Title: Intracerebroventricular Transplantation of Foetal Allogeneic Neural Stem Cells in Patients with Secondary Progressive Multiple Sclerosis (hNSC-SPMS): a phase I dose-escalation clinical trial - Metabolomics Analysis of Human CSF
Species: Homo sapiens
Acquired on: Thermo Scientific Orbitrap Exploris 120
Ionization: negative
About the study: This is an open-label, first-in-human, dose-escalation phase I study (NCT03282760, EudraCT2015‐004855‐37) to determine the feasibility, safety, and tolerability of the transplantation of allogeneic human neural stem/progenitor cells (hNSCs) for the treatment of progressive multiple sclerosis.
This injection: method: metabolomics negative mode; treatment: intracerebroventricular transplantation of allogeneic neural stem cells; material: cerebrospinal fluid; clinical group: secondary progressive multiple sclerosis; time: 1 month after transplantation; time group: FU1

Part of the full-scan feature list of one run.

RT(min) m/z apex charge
0.58 307.959 1.7e6 1
0.58 306.961 2.5e6 1
0.59 134.895 4.3e6 -
0.59 136.892 1.4e6 -
0.60 96.960 8.0e6 -
0.60 282.916 1.7e6 -
0.60 173.009 4.7e6 1
0.60 191.020 1.8e8 1
0.60 111.009 9.2e6 1
0.62 163.840 4.1e6 -
0.62 166.837 1.5e6 -
0.64 165.040 2.1e7 1
0.64 135.030 1.3e7 1
0.64 195.051 3.1e6 1
0.64 308.099 2.4e6 1
0.64 171.006 1.6e6 -
0.64 162.842 9.5e6 -
0.64 164.840 8.3e6 -
0.64 165.837 4.2e6 -
0.64 166.835 2.9e6 -
0.64 168.832 1.5e6 -
0.65 146.867 3.8e6 -
0.65 144.870 3.2e6 -
0.65 148.864 1.6e6 -
0.65 130.889 9.3e6 1
0.65 128.892 7.8e6 1
0.65 175.025 5.1e7 1
0.65 115.004 1.8e6 -
0.66 92.928 1.2e8 -
0.66 94.925 8.0e7 -
0.66 268.801 4.8e7 -
0.66 270.798 3.1e7 -
0.66 266.804 2.9e7 -
0.66 152.884 1.4e7 -
0.66 150.887 1.3e7 -
0.66 210.842 1.3e7 -
0.66 502.633 1.3e7 -
0.66 96.922 1.3e7 -
0.66 326.760 1.2e7 -
0.66 272.795 1.0e7 -
0.66 560.591 9.8e6 -
0.66 328.757 9.7e6 -
0.66 444.674 9.5e6 -
0.66 500.636 9.1e6 -
0.66 504.630 8.3e6 -
0.66 562.588 8.2e6 -
0.66 442.677 8.1e6 -
0.66 384.718 6.7e6 -
0.66 386.715 6.5e6 -
0.66 794.423 6.3e6 -
0.66 558.594 6.3e6 -
0.66 212.839 6.2e6 -
0.66 324.763 6.2e6 -
0.66 446.671 5.8e6 -
0.66 796.420 5.8e6 -
0.66 154.881 4.1e6 -
0.66 564.585 4.1e6 -
0.66 330.754 4.1e6 -
0.66 388.712 3.9e6 -
0.66 622.544 3.4e6 -
0.66 382.721 2.9e6 -
0.66 274.792 1.8e6 -
0.66 146.983 1.6e7 -
0.67 89.024 5.7e7 1
0.67 269.088 1.9e7 -
0.67 292.845 1.1e7 -
0.67 314.893 8.8e6 -
0.67 290.848 8.3e6 -
0.67 148.980 5.8e6 -
0.67 294.842 5.5e6 -
0.67 256.934 5.0e6 -
0.67 234.887 4.1e6 -
0.67 232.890 3.9e6 -
0.67 203.020 2.2e6 -
0.67 215.033 7.8e7 1
0.67 116.973 3.9e7 1
0.67 171.027 2.0e7 -
0.67 362.982 1.6e7 -
0.67 280.979 1.2e7 -
0.67 444.985 9.4e6 -
0.67 102.957 5.9e6 -
0.67 364.979 4.7e6 -
0.67 526.988 4.4e6 -
0.67 282.976 3.9e6 -
0.67 198.976 3.7e6 -
0.67 348.966 3.5e6 -
0.67 446.982 2.7e6 -
0.67 430.969 2.1e6 -
0.67 104.954 1.9e6 -
0.67 584.947 1.8e6 -
0.67 217.048 1.6e6 -
0.67 200.973 1.5e6 -
0.68 141.017 1.1e8 1
0.68 305.023 3.6e7 1
0.68 387.026 3.2e7 1
0.68 469.029 1.9e7 1
0.68 127.001 1.8e7 1
0.68 223.020 1.7e7 1
0.68 103.040 1.2e7 -
0.68 373.010 8.4e6 1
0.68 291.007 7.8e6 1
0.68 87.009 7.4e6 -
0.68 113.024 6.9e6 1
0.68 185.043 5.8e6 -
0.68 167.021 4.7e6 -
0.68 283.103 4.4e6 -
0.68 537.017 3.4e6 -
0.68 209.004 3.3e6 -
0.68 321.080 3.1e6 -
0.68 715.039 2.9e6 1
0.68 227.065 2.8e6 -
0.68 131.035 2.1e6 -
0.68 169.012 1.5e6 -
0.68 349.049 1.4e6 -
0.68 179.056 4.1e7 1
0.68 551.032 1.1e7 1
0.68 181.072 8.7e6 1
0.68 71.014 7.8e6 1
0.68 119.035 7.0e6 1
0.68 101.024 6.2e6 1
0.68 161.046 5.7e6 1
0.68 633.035 5.1e6 1
0.68 239.077 4.7e6 1
0.68 455.014 4.7e6 1
0.68 145.062 4.3e6 1
0.68 143.035 4.0e6 1
0.68 225.062 3.3e6 1
0.68 359.119 3.1e6 1
0.68 149.046 1.9e6 -
0.68 619.020 1.8e6 -
0.68 261.059 1.7e6 -
0.69 151.061 3.2e6 -
0.69 197.032 1.7e6 -
0.69 223.082 3.9e7 1
0.69 163.061 9.2e6 1
0.69 117.056 7.3e6 -
0.69 209.067 5.1e6 -
0.69 199.038 3.1e6 -
0.69 199.059 1.4e6 -
0.70 173.009 7.2e6 -
0.70 115.040 6.0e6 -
0.70 112.052 4.9e6 -
0.70 129.019 4.5e6 -
0.70 243.062 4.2e6 -
0.70 130.087 3.7e6 -
0.70 112.988 3.3e6 -
0.70 212.090 3.3e6 -
0.70 198.075 2.8e6 -
0.70 205.035 2.6e6 -
0.70 111.009 2.1e6 -
0.70 180.067 1.7e6 -
0.70 129.056 1.7e6 -
0.70 233.030 1.7e6 -
0.70 112.986 1.4e6 -
0.70 413.003 2.0e6 -
0.71 509.022 3.5e6 1
0.71 656.997 2.3e6 1
0.71 331.000 2.7e6 -
0.71 385.008 1.6e6 -
0.71 560.978 1.4e6 -
0.72 345.015 1.4e7 1
0.72 263.013 9.2e6 -
0.72 427.019 8.4e6 1
0.72 614.986 2.5e6 1
0.72 84.991 1.4e6 -
0.72 574.994 4.3e6 1
0.72 450.980 2.9e6 -
0.72 239.060 1.5e6 -
0.72 396.972 1.4e6 -
0.73 113.022 4.2e6 -
0.74 328.984 4.7e6 -
0.75 246.981 6.8e6 1
0.75 368.977 2.7e6 -
0.75 680.958 2.4e6 1
0.75 99.006 1.4e7 1
0.75 181.009 1.2e7 1
0.75 532.983 2.9e6 -
0.75 116.973 1.9e6 -
0.76 492.991 5.4e6 1
0.76 516.952 1.7e6 1
0.77 598.955 2.6e6 -
0.77 410.987 6.8e6 -
0.82 286.974 2.5e6 1
0.82 352.945 1.5e6 1
0.83 204.971 3.4e6 1
0.83 270.942 1.5e6 1
0.90 130.087 1.9e6 1
1.33 201.026 6.2e6 1
1.76 170.119 4.5e6 1
1.77 217.003 2.7e6 1
1.77 234.976 2.0e6 -
1.77 203.082 1.9e6 1
1.78 235.974 2.5e6 -
1.78 179.057 5.9e6 1
1.79 187.007 2.9e6 1
1.79 167.020 1.9e6 -
1.82 225.008 1.5e6 -
1.83 248.080 5.0e6 2
1.83 171.103 1.6e6 1
1.83 161.046 4.0e6 1
